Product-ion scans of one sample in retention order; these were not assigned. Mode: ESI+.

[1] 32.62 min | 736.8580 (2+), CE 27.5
226.9519 | 100,
362.9270 | 37,
158.9644 | 33,
430.9148 | 30,
294.9395 | 7,
498.9024 | 6,
566.8900 | 4,
227.9551 | 3

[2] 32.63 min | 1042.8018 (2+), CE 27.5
226.9518 | 100,
430.9148 | 85,
362.9269 | 83,
498.9023 | 22,
158.9644 | 15,
566.8899 | 15,
294.9395 | 13,
702.8645 | 9,
634.8773 | 8,
770.8517 | 5,
838.8392 | 3

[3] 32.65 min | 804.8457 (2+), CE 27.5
226.9518 | 100,
430.9148 | 44,
362.9269 | 41,
158.9644 | 30,
498.9023 | 12,
566.8899 | 8,
294.9394 | 7,
634.8774 | 4,
227.9553 | 3,
702.8644 | 2

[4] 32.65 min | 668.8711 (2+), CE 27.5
226.9519 | 100,
158.9644 | 32,
362.9268 | 29,
430.9148 | 19,
294.9395 | 7,
498.9027 | 3,
97.0065 | 3

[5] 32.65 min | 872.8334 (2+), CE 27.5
226.9519 | 100,
430.9147 | 56,
362.9269 | 44,
158.9644 | 31,
498.9025 | 18,
566.8898 | 16,
634.8770 | 9,
294.9395 | 8,
702.8645 | 5,
770.8519 | 3,
431.9176 | 2

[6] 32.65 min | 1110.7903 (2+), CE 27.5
430.9147 | 100,
226.9518 | 86,
362.9268 | 84,
498.9022 | 27,
566.8897 | 19,
158.9643 | 13,
294.9394 | 12,
634.8770 | 11,
702.8642 | 10,
770.8520 | 7,
838.8395 | 4,
906.8273 | 3

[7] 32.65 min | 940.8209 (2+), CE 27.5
226.9519 | 100,
430.9148 | 60,
362.9268 | 43,
158.9644 | 30,
498.9025 | 23,
566.8897 | 22,
702.8643 | 14,
634.8777 | 14,
770.8519 | 7,
294.9395 | 7,
838.8373 | 3,
431.9190 | 3

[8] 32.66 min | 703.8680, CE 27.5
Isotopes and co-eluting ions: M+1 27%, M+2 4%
226.9518 | 100,
227.9553 | 36,
158.9643 | 24,
90.9772 | 21,
97.0075 | 9,
362.9262 | 5,
159.9677 | 5,
363.9314 | 3,
430.9165 | 2

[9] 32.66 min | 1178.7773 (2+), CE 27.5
430.9147 | 100,
226.9518 | 73,
362.9269 | 70,
498.9023 | 35,
566.8898 | 30,
702.8648 | 14,
634.8772 | 14,
770.8516 | 11,
294.9394 | 10,
838.8392 | 7,
906.8264 | 6,
974.8139 | 3,
1042.8037 | 2

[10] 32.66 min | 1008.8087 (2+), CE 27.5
226.9519 | 100,
430.9148 | 55,
362.9269 | 40,
158.9644 | 31,
566.8899 | 28,
498.9023 | 25,
634.8771 | 20,
702.8646 | 19,
770.8519 | 14,
294.9396 | 6,
838.8386 | 5,
906.8258 | 3

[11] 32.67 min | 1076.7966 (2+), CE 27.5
226.9519 | 100,
430.9148 | 56,
362.9269 | 39,
158.9644 | 30,
566.8898 | 30,
498.9023 | 25,
702.8647 | 24,
634.8770 | 24,
770.8524 | 20,
838.8397 | 11,
906.8279 | 8,
294.9396 | 7,
974.8184 | 3

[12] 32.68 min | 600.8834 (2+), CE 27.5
226.9518 | 100,
158.9643 | 35,
90.9772 | 32,
362.9270 | 17,
133.0861 | 14,
430.9147 | 11,
89.0603 | 10,
177.1125 | 4,
97.0089 | 4,
294.9395 | 4,
97.0060 | 3,
227.9548 | 2,
1008.5978 | 2,
977.1653 | 2

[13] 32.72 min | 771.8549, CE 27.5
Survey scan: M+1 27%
226.9519 | 100,
227.9554 | 28,
90.9773 | 24,
158.9643 | 22,
362.9273 | 13,
363.9300 | 9,
294.9404 | 5,
97.0084 | 5,
430.9157 | 3,
159.9680 | 3,
651.7703 | 2,
654.0734 | 2

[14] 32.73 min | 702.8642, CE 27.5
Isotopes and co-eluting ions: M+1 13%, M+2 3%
226.9519 | 100,
158.9644 | 22,
90.9772 | 15,
362.9268 | 7,
294.9394 | 3

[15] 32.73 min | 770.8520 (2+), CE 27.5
226.9518 | 100,
362.9269 | 27,
158.9644 | 12,
430.9146 | 11,
294.9394 | 7

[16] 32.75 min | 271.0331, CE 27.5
135.0033 | 100,
97.0078 | 73,
159.0210 | 42,
57.0708 | 22,
229.1333 | 21,
78.9433 | 11,
78.0560 | 10

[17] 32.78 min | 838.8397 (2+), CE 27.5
226.9519 | 100,
362.9270 | 50,
430.9148 | 27,
158.9644 | 11,
294.9395 | 10,
498.9023 | 5,
566.8904 | 2

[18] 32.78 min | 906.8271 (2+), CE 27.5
226.9519 | 100,
362.9270 | 54,
430.9148 | 37,
158.9643 | 11,
294.9395 | 10,
498.9020 | 6,
566.8899 | 5,
634.8779 | 2

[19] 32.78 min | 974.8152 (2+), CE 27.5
226.9519 | 100,
362.9269 | 71,
430.9148 | 58,
294.9395 | 13,
158.9644 | 13,
498.9021 | 12,
566.8907 | 7,
634.8771 | 4,
702.8643 | 4,
770.8549 | 3

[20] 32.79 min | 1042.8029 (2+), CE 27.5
226.9519 | 100,
430.9149 | 84,
362.9269 | 82,
498.9025 | 19,
294.9399 | 11,
566.8896 | 11,
158.9644 | 11,
634.8770 | 7,
702.8636 | 6,
770.8498 | 5,
838.8393 | 2

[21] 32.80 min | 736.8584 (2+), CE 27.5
226.9519 | 100,
362.9267 | 32,
158.9644 | 30,
430.9147 | 27,
498.9025 | 6,
294.9395 | 5,
566.8894 | 4,
1254.3093 | 2

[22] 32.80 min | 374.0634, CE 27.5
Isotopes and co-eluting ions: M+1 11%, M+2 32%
66.0059 | 100,
97.0070 | 46,
66.0040 | 40,
98.9848 | 13,
141.8170 | 12,
150.1787 | 12,
176.9892 | 12,
221.0874 | 12,
142.1652 | 11

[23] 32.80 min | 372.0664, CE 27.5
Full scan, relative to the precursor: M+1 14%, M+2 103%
97.0070 | 100,
103.0395 | 39,
174.9923 | 25,
327.0789 | 21,
90.9774 | 20,
98.9848 | 19,
250.9999 | 16,
369.7290 | 14,
312.2352 | 13

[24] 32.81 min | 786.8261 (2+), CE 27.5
242.9259 | 100,
226.9520 | 49,
378.9009 | 21,
362.9258 | 13,
174.9383 | 9,
310.9142 | 8,
446.8902 | 7,
430.9164 | 7,
158.9642 | 7,
229.0140 | 3,
805.1382 | 3,
294.9396 | 3,
925.0595 | 3,
1268.8750 | 3

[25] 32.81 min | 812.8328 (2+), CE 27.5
226.9518 | 100,
430.9148 | 60,
362.9263 | 52,
242.9261 | 50,
158.9644 | 45,
378.9010 | 19,
446.8885 | 17,
566.8907 | 14,
498.9033 | 13,
174.9381 | 12,
363.9300 | 8,
650.8503 | 7,
634.8849 | 7,
720.0950 | 6

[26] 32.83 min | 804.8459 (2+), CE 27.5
226.9519 | 100,
430.9149 | 51,
362.9271 | 39,
158.9644 | 31,
498.9006 | 12,
566.8913 | 9,
294.9394 | 7,
228.7016 | 6,
228.6903 | 5,
888.4893 | 3,
1459.3516 | 3,
634.8793 | 3,
214.6142 | 3,
614.7408 | 3

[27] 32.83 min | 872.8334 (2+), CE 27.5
226.9517 | 100,
430.9144 | 54,
362.9268 | 39,
158.9644 | 33,
498.9031 | 15,
566.8906 | 13,
634.8792 | 9,
294.9405 | 7,
702.8652 | 6,
242.9260 | 5,
846.4773 | 4,
1241.2891 | 4,
1337.7896 | 3,
592.2186 | 3

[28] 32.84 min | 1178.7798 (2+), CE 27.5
430.9149 | 100,
362.9270 | 69,
226.9518 | 66,
498.9025 | 30,
566.8903 | 19,
634.8768 | 9,
294.9398 | 7,
702.8668 | 6,
770.8561 | 5,
430.9448 | 3,
770.7893 | 2,
977.8045 | 2

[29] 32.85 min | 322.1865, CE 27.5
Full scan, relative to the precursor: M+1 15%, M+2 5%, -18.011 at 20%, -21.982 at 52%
97.0056 | 100,
97.0087 | 84,
52.0001 | 56,
205.8508 | 53,
95.0633 | 41

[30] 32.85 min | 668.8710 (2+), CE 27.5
226.9520 | 100,
97.0064 | 34,
158.9644 | 29,
362.9273 | 26,
430.9139 | 18,
97.0098 | 11,
228.9798 | 7,
593.3547 | 7,
1174.6644 | 7,
618.3627 | 6,
1199.4266 | 6,
682.5193 | 6,
179.9576 | 6,
494.8427 | 6

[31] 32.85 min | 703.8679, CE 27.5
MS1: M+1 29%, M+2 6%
226.9520 | 100,
227.9554 | 38,
97.0061 | 26,
158.9646 | 20,
90.9773 | 18,
362.9278 | 9,
100.0564 | 7,
419.3858 | 7,
528.4554 | 7,
87.0809 | 7,
240.0441 | 7,
292.2266 | 6,
472.7638 | 6,
228.0324 | 6

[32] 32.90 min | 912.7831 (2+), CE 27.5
436.8714 | 100,
368.8835 | 76,
504.8590 | 75,
300.8960 | 45,
572.8470 | 26,
226.9516 | 25,
158.9641 | 14,
242.9258 | 7,
232.9082 | 6,
1791.9500 | 5,
782.7675 | 5,
1619.9489 | 5,
378.9007 | 5,
232.8975 | 5

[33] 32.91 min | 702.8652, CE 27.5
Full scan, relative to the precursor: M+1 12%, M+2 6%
226.9519 | 100,
158.9644 | 23,
90.9772 | 15,
362.9274 | 6,
97.0088 | 6,
97.0053 | 4,
294.9393 | 3,
362.8641 | 3

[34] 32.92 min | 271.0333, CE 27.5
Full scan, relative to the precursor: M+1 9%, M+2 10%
97.0071 | 100,
135.0034 | 87,
159.0207 | 29,
55.0192 | 12

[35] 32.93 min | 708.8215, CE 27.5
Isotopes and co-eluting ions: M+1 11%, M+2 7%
300.8960 | 100,
232.9085 | 44,
368.8834 | 39,
97.0064 | 27,
436.8712 | 11,
232.8977 | 7,
226.9517 | 7,
90.9773 | 6,
164.9205 | 6,
288.9224 | 4,
585.3423 | 4,
459.4412 | 4,
510.8376 | 4,
508.1379 | 4

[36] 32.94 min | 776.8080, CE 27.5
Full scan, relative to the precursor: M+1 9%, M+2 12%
300.8960 | 100,
368.8833 | 53,
436.8715 | 28,
232.9079 | 23,
90.9773 | 13,
158.9644 | 12,
97.0085 | 10,
226.9516 | 8,
97.0056 | 8,
504.8618 | 6,
307.6870 | 6,
376.8257 | 6,
572.4803 | 6,
641.4824 | 5

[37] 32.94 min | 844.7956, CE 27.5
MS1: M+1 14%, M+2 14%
300.8960 | 100,
368.8831 | 74,
436.8712 | 68,
226.9520 | 27,
232.9085 | 20,
90.9773 | 15,
97.0086 | 15,
97.0056 | 12,
158.9645 | 11,
504.8583 | 10,
251.7997 | 8,
521.4037 | 8,
131.1740 | 7,
177.9367 | 7

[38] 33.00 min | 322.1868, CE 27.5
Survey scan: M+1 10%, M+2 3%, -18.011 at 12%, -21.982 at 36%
65.8962 | 100,
65.8981 | 50,
97.0067 | 43,
180.8948 | 38,
187.0964 | 17,
192.9931 | 15,
240.7327 | 13,
157.0498 | 12,
97.0093 | 11,
248.2767 | 11,
246.1645 | 10

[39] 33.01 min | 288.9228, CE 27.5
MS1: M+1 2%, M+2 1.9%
90.9773 | 100,
220.9348 | 20,
97.0067 | 4,
154.0862 | 2

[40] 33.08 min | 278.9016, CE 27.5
164.9208 | 100,
149.0236 | 62,
66.0929 | 27,
80.9486 | 18,
209.0813 | 10,
57.0708 | 9,
97.0064 | 7,
191.0707 | 6,
167.0341 | 6,
219.0578 | 5,
66.0914 | 4,
90.9773 | 4,
91.9182 | 3,
91.0584 | 2

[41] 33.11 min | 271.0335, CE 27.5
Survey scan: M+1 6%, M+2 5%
97.0079 | 100,
135.0031 | 97,
228.9243 | 53,
159.0214 | 36,
73.0290 | 29,
128.9061 | 28

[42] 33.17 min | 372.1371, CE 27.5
90.9773 | 100,
97.0073 | 92,
98.9847 | 56,
327.0788 | 44,
127.9320 | 30,
278.1952 | 29,
159.0429 | 28,
235.7859 | 27,
332.3812 | 27,
184.7903 | 26

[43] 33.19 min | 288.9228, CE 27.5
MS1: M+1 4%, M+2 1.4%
90.9773 | 100,
220.9350 | 18,
97.0064 | 3

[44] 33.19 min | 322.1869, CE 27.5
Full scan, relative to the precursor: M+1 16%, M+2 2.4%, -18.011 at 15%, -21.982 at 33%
66.0569 | 100,
180.8948 | 54,
97.0069 | 53,
66.0549 | 51,
187.0967 | 25,
157.0493 | 18,
287.0910 | 15,
283.2853 | 15,
282.2421 | 15,
266.2033 | 14,
225.1729 | 14,
240.2451 | 13,
53.9550 | 13,
190.9341 | 13

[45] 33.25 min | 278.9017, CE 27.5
164.9208 | 100,
149.0236 | 58,
80.9486 | 27,
191.0707 | 12,
209.0811 | 11,
97.0065 | 11,
57.0707 | 10,
158.9128 | 4,
87.0447 | 3,
167.0343 | 3,
103.9781 | 3,
219.0580 | 2,
90.9775 | 2,
161.9874 | 2

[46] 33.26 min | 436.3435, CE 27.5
232.9083 | 100,
164.9209 | 67,
368.8228 | 41,
66.0294 | 41,
300.8961 | 20,
318.8459 | 12,
360.8932 | 10,
97.0064 | 9,
300.8351 | 9,
90.9772 | 6,
282.7552 | 5,
97.0092 | 5,
341.8605 | 4,
209.0810 | 4

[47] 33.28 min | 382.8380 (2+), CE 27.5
164.9209 | 100,
284.8704 | 17,
66.5780 | 15,
142.9388 | 5,
97.0062 | 4,
66.5764 | 2,
266.4969 | 2,
302.8681 | 2,
262.8897 | 2,
83.9975 | 2

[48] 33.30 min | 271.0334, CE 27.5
97.0065 | 100,
135.0033 | 86,
228.9248 | 74,
164.9208 | 68,
159.0210 | 60,
79.9260 | 32

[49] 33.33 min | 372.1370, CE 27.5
97.0088 | 100,
98.9847 | 73,
90.9772 | 70,
97.0054 | 70,
174.9922 | 69,
164.9208 | 55,
327.0786 | 46,
144.0356 | 33,
130.8742 | 32,
66.9209 | 30,
60.0113 | 30,
230.7605 | 27,
122.9535 | 27,
54.8975 | 25

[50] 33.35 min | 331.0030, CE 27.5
98.9847 | 100,
302.8687 | 31,
80.9485 | 24,
159.0421 | 20,
97.0089 | 13,
97.0060 | 12,
176.9895 | 7,
320.8790 | 7,
164.9205 | 7,
115.8569 | 7,
161.0586 | 7,
74.0405 | 6,
117.1210 | 6,
203.1539 | 6

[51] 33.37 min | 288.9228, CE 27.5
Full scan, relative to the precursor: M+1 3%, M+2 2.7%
90.9773 | 100,
220.9350 | 16,
97.0076 | 4

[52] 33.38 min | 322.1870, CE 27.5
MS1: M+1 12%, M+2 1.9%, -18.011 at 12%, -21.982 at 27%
97.0085 | 100,
180.8947 | 76,
187.0973 | 48,
157.0497 | 42,
97.0050 | 42,
141.8757 | 28,
152.8416 | 25,
233.8238 | 24,
190.8554 | 24,
168.1921 | 23,
199.9454 | 22

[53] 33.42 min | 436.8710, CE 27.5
232.9084 | 100,
164.9208 | 77,
368.8229 | 68,
66.0922 | 25,
66.0942 | 24,
318.8458 | 19,
97.0070 | 16,
360.8925 | 15,
300.8353 | 13,
300.8954 | 10,
220.9350 | 10,
90.9773 | 7,
341.8624 | 7,
99.8778 | 5

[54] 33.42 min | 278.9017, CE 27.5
164.9209 | 100,
149.0237 | 86,
80.9486 | 50,
57.0708 | 17,
209.0811 | 15,
191.0708 | 8,
97.0079 | 8,
180.8949 | 8,
219.0572 | 5,
158.9129 | 4,
90.9773 | 4,
167.0346 | 3,
223.2438 | 3,
172.9436 | 3

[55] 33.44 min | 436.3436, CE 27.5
232.9084 | 100,
368.8228 | 70,
164.9208 | 49,
66.0490 | 47,
318.8456 | 20,
300.8959 | 14,
97.0081 | 13,
360.8923 | 11,
300.8357 | 10,
356.8012 | 9,
90.9773 | 8,
149.0236 | 8,
334.8176 | 6,
167.0346 | 5

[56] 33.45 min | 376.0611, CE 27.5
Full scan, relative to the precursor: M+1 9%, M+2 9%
164.9210 | 100,
97.0081 | 72,
98.9848 | 41,
346.3494 | 37,
186.8010 | 33,
120.9803 | 32,
97.0052 | 32,
103.9493 | 31,
109.9190 | 28,
207.2320 | 28,
66.9972 | 28,
59.0280 | 26

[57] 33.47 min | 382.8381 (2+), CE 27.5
164.9209 | 100,
284.8705 | 20,
66.3178 | 15,
142.9390 | 7,
97.0063 | 4,
689.7135 | 2,
281.5352 | 2,
316.8002 | 2,
104.1315 | 2

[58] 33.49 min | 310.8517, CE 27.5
164.9208 | 100,
97.0076 | 16,
106.9511 | 6,
271.0251 | 5,
237.1134 | 5,
110.0864 | 5

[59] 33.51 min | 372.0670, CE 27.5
65.9989 | 100,
97.0081 | 27,
174.9926 | 22,
327.0799 | 15,
90.9773 | 11,
292.8924 | 10,
76.8777 | 9,
261.3232 | 9,
98.9847 | 9,
203.1907 | 9,
56.0651 | 9,
272.1745 | 8,
260.1228 | 8,
184.1756 | 8

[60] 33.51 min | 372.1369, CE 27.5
65.9462 | 100,
174.9926 | 24,
97.0087 | 22,
98.9848 | 19,
90.9772 | 16,
164.9207 | 14,
97.0054 | 13,
327.0782 | 9,
341.8115 | 9,
236.8675 | 9,
277.8906 | 8,
312.2464 | 8,
340.0326 | 8,
211.8143 | 8

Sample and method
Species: Homo sapiens
Mass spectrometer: Thermo Q Exactive Orbitrap
This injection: time: day 0; method: hexane phase; reversed phase C18; positive mode; treatment: adipogenic differentiation cocktail; material: Adipocyte spheroids; extract: hexane phase; strain: TERT-hWA
Study: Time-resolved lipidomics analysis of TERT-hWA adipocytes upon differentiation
